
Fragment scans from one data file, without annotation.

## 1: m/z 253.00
Ion m/z	rel_int
75.0000	100
113.0000	30
